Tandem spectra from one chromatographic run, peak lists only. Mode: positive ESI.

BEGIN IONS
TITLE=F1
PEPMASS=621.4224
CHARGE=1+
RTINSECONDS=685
74.097 100
78.091 5
147.186 6
183.163 39
185.160 9
263.288 4
303.308 8
303.345 9
380.990 5
621.416 13
END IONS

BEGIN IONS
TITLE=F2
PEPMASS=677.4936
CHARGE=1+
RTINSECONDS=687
74.097 100
132.055 10
212.109 5
217.114 23
217.139 8
241.121 4
303.323 9
END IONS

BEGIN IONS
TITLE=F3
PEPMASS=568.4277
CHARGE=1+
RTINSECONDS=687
57.070 4
74.097 100
89.060 5
100.911 4
132.055 10
216.872 30
303.324 9
305.902 4
314.321 4
END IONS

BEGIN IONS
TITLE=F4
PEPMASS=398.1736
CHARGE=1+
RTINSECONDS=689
74.097 12
100.117 4
231.276 4
303.331 5
357.147 100
398.174 6
END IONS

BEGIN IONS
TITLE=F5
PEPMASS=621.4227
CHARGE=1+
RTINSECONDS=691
56.048 6
74.097 100
147.186 11
160.180 6
183.162 51
185.158 10
217.240 42
303.328 12
621.415 13
END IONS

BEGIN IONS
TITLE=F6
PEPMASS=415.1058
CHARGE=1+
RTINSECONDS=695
80.948 21
82.946 4
303.334 5
357.146 100
398.173 6
END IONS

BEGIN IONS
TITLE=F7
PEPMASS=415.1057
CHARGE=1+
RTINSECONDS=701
55.075 3
80.948 29
82.946 5
303.341 6
357.100 7
357.147 100
END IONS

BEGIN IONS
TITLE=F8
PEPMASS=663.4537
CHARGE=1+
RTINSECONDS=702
55.028 4
57.071 21
327.078 35
383.140 46
439.203 54
495.266 100
551.328 37
607.390 9
663.460 7
END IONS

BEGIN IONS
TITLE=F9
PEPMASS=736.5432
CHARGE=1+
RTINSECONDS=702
57.071 13
74.097 100
383.141 5
439.203 7
495.266 10
551.329 5
607.392 4
END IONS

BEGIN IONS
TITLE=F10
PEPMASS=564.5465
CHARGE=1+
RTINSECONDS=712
74.097 20
210.185 100
227.211 9
303.318 4
491.458 5
END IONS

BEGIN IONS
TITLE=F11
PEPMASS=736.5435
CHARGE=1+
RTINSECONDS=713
57.071 12
64.978 4
74.097 100
217.111 13
303.343 4
357.146 4
383.140 4
439.200 5
495.269 12
551.327 5
END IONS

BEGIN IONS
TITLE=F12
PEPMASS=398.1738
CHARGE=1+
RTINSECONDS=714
73.943 5
74.097 11
103.971 5
185.966 6
218.177 18
218.203 10
251.948 5
303.332 8
357.147 100
398.171 7
END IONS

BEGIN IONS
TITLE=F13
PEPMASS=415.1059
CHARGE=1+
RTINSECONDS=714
54.022 4
80.948 34
82.945 7
90.977 5
91.058 8
118.094 4
134.823 4
171.014 5
303.332 5
357.147 100
END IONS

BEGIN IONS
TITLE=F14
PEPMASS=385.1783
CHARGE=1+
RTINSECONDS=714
74.097 12
145.922 6
217.956 26
303.343 7
385.179 100
END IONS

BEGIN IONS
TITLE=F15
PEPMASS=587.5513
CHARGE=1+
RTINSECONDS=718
64.984 5
74.097 38
90.977 7
129.988 17
164.008 6
216.926 8
233.190 100
265.960 7
301.037 6
537.269 7
END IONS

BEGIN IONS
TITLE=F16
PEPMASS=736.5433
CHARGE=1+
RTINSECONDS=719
57.071 15
64.978 5
74.097 100
104.983 4
149.000 5
303.336 7
357.148 8
439.201 4
495.264 5
546.374 4
551.331 6
565.356 5
END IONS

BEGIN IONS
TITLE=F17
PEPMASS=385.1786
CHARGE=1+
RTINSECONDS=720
74.097 7
218.077 11
218.102 26
303.335 10
385.179 100
END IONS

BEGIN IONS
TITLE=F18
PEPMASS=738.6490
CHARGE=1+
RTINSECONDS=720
74.097 21
80.948 6
82.070 6
151.184 5
245.887 4
457.377 75
518.686 5
655.790 4
738.648 100
END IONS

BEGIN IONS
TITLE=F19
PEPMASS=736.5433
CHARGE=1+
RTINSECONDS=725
57.071 13
74.097 100
124.954 4
125.863 4
357.147 10
369.692 5
383.141 7
439.206 5
477.967 4
495.268 7
551.326 8
668.111 5
END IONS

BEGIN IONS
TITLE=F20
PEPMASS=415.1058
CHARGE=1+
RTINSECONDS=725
64.978 3
80.948 30
82.945 7
174.784 3
303.339 5
357.147 100
398.174 6
END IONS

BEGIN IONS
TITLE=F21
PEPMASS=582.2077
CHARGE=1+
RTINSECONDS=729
51.911 3
51.914 4
56.032 4
74.097 24
92.986 3
188.056 3
223.063 5
237.079 100
238.040 4
303.328 5
313.232 4
END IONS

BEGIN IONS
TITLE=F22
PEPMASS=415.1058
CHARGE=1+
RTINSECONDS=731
59.032 3
62.092 3
80.948 21
82.945 9
118.150 3
163.953 3
171.013 3
194.147 4
303.328 6
357.147 100
398.174 6
END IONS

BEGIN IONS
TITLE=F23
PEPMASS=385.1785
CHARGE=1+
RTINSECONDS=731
74.097 39
82.945 7
267.961 8
303.311 10
303.345 13
385.181 100
END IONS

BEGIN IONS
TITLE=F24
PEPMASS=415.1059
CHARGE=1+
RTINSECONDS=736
56.984 5
80.949 24
81.070 4
82.946 9
90.977 5
181.195 4
300.047 4
303.324 6
357.147 100
371.773 4
END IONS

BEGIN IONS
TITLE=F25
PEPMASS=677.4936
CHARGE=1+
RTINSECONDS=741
74.097 100
103.101 4
303.328 9
357.145 10
441.475 4
END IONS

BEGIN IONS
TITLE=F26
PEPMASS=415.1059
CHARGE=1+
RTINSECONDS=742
64.978 5
74.097 4
80.949 24
82.945 15
90.977 6
171.014 5
303.324 13
329.923 4
344.979 5
357.147 100
END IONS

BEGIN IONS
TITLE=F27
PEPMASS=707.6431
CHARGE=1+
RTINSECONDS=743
74.097 11
213.102 4
303.319 7
525.676 5
707.642 100
END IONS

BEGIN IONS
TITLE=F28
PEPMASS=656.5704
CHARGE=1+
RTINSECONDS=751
50.940 2
72.951 4
74.097 5
80.948 3
219.120 6
312.721 2
375.298 36
377.752 2
457.376 32
656.570 100
END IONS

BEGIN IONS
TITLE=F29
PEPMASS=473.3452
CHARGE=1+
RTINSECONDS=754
74.097 36
80.948 6
91.912 5
158.196 7
213.963 6
357.146 12
473.346 100
END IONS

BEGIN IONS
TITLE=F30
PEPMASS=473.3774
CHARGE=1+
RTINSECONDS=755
73.053 14
74.097 100
80.948 28
125.894 15
183.156 13
357.146 32
END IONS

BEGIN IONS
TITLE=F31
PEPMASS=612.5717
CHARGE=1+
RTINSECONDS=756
57.071 14
72.036 3
74.097 5
80.949 3
107.049 8
142.159 26
219.174 100
303.315 7
303.351 4
END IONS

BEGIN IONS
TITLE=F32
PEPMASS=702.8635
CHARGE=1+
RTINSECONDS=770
80.949 6
90.977 76
129.988 17
156.174 9
158.964 62
216.990 32
226.952 100
235.231 6
265.964 7
303.327 11
304.971 5
362.926 9
371.166 8
480.118 4
670.120 5
END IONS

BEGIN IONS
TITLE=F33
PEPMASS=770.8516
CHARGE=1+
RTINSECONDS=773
90.977 62
129.988 20
138.924 6
158.964 60
210.185 12
226.951 100
301.885 6
303.329 16
371.163 13
396.819 6
END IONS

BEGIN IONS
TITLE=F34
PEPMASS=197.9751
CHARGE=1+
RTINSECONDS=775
62.982 100
69.071 8
76.093 5
85.998 9
90.977 10
101.126 5
116.870 5
129.988 61
135.154 5
142.159 37
END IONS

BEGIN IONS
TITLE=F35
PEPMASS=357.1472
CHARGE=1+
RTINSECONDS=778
217.264 20
303.323 17
357.147 100
END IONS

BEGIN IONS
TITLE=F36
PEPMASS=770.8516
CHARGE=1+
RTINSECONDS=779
90.977 73
106.004 5
129.987 21
141.947 5
158.964 54
226.952 100
255.933 5
265.964 8
303.309 10
303.346 10
362.928 11
371.161 9
END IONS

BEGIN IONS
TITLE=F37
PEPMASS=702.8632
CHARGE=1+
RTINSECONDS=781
57.924 3
80.948 3
90.977 59
129.988 16
158.964 45
226.951 100
243.291 3
280.974 4
303.338 7
371.162 9
469.184 3
END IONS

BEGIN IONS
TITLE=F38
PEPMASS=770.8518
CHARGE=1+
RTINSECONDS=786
61.964 5
90.977 66
129.988 18
158.964 58
226.951 100
247.188 5
265.963 6
303.336 13
371.164 14
373.298 6
END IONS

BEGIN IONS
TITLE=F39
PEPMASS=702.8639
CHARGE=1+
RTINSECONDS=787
85.998 4
90.977 85
129.987 15
158.964 67
188.020 4
226.952 100
265.963 8
303.348 3
304.974 4
346.856 4
362.922 5
371.165 9
410.098 4
END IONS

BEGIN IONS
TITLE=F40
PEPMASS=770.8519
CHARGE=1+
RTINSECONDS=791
90.977 78
121.947 5
129.987 16
130.166 5
158.964 66
226.952 100
249.302 5
265.961 6
301.375 6
303.311 6
303.343 9
362.926 11
371.162 12
END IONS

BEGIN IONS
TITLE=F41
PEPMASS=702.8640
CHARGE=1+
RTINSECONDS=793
56.894 4
61.895 3
80.948 6
90.977 71
129.988 17
158.964 62
217.056 4
217.241 16
217.267 6
226.952 100
265.964 4
301.201 4
303.342 4
304.972 4
362.924 5
371.163 11
END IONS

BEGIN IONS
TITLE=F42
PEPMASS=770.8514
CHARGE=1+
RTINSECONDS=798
80.948 5
90.977 59
129.988 14
158.964 60
226.951 100
265.964 5
304.974 6
362.267 5
362.925 11
371.162 6
435.089 4
END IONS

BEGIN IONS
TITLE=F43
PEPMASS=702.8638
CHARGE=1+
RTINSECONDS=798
56.042 3
56.930 3
80.949 4
89.060 3
90.977 77
129.988 12
133.085 3
158.964 63
226.952 100
294.938 5
303.342 7
362.927 6
371.162 8
END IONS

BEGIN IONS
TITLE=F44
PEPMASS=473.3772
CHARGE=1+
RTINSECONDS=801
57.071 9
63.072 5
74.097 100
90.922 6
117.105 6
132.040 5
138.046 7
179.141 7
216.989 24
217.015 19
303.301 8
303.336 11
356.066 8
END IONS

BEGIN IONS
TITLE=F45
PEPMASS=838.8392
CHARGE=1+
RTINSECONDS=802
74.097 6
90.977 43
129.988 16
158.964 42
226.952 100
265.964 9
294.942 9
362.927 18
END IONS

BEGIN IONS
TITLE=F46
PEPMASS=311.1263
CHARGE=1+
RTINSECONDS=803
142.939 100
184.889 3
291.254 3
303.345 3
311.126 41
END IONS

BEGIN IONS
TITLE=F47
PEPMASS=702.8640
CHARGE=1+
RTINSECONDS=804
80.948 5
90.977 73
129.988 17
158.964 62
226.952 100
255.743 4
265.961 5
303.307 5
303.344 7
314.162 3
362.926 6
371.163 5
END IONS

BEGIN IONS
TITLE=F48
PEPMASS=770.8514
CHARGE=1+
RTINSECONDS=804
53.903 5
80.948 7
90.977 78
129.988 16
158.964 70
226.952 100
265.963 10
306.009 5
371.162 9
END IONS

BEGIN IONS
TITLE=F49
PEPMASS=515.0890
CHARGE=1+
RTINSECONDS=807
60.999 4
74.086 4
90.977 14
90.983 4
139.900 4
142.939 31
184.889 6
303.306 9
303.344 9
311.126 100
379.113 10
END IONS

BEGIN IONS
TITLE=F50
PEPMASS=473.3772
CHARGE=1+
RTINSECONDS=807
66.885 9
74.097 100
90.977 11
217.902 42
217.928 18
238.890 10
303.321 13
END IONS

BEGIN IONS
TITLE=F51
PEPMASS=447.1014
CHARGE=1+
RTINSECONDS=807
90.977 10
106.951 4
142.939 42
216.851 8
216.877 5
303.321 3
311.126 100
352.154 5
END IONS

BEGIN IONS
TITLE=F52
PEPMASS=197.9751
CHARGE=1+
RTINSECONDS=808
62.982 100
85.998 10
90.977 8
129.988 69
135.984 4
142.159 35
END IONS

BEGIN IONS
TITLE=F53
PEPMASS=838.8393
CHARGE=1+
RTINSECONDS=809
65.958 5
90.977 53
129.988 13
158.964 54
175.892 7
226.951 100
265.960 9
293.745 7
294.938 8
362.926 18
579.234 7
END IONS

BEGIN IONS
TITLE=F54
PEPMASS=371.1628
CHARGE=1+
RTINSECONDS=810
67.083 1
80.949 2
82.946 12
83.090 1
88.983 1
142.938 5
145.161 1
303.327 3
311.126 10
342.841 2
371.163 100
END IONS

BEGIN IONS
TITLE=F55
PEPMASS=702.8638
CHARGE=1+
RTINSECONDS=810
51.008 4
74.097 9
90.977 74
129.988 12
158.964 65
226.952 100
250.270 4
303.332 11
572.133 4
END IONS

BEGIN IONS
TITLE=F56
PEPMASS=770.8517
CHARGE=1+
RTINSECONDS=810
90.977 58
101.116 5
129.988 9
158.964 43
216.923 6
226.952 100
293.349 4
303.316 6
303.348 5
362.926 7
371.162 7
424.860 5
END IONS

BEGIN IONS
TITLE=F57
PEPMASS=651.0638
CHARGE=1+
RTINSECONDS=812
72.934 5
74.989 6
90.977 15
94.923 5
142.939 17
158.965 9
303.330 15
311.127 100
379.117 27
447.103 7
584.119 5
END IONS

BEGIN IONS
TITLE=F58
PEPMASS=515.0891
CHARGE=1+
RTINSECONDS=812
53.998 4
90.977 9
137.938 5
142.939 26
219.892 13
239.756 4
296.118 4
303.316 5
311.126 100
379.113 8
487.282 5
END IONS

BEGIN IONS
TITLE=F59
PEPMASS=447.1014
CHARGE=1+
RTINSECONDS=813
90.977 11
106.951 3
142.939 39
311.085 3
311.126 100
352.152 5
END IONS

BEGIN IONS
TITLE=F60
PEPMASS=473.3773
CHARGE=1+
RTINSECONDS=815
57.047 8
74.097 100
128.983 8
338.929 9
END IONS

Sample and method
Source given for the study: environmental samples
Acquired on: Q Exactive HF
Study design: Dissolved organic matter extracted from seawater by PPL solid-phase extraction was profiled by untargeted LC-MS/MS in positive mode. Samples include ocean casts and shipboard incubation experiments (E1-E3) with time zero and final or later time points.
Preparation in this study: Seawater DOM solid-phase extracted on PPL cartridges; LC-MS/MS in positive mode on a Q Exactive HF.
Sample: extract: PPL solid-phase extraction; method: LC-MS/MS positive mode, Q Exactive HF; setting: incubation experiment E2; material: seawater dissolved organic matter
Dataset: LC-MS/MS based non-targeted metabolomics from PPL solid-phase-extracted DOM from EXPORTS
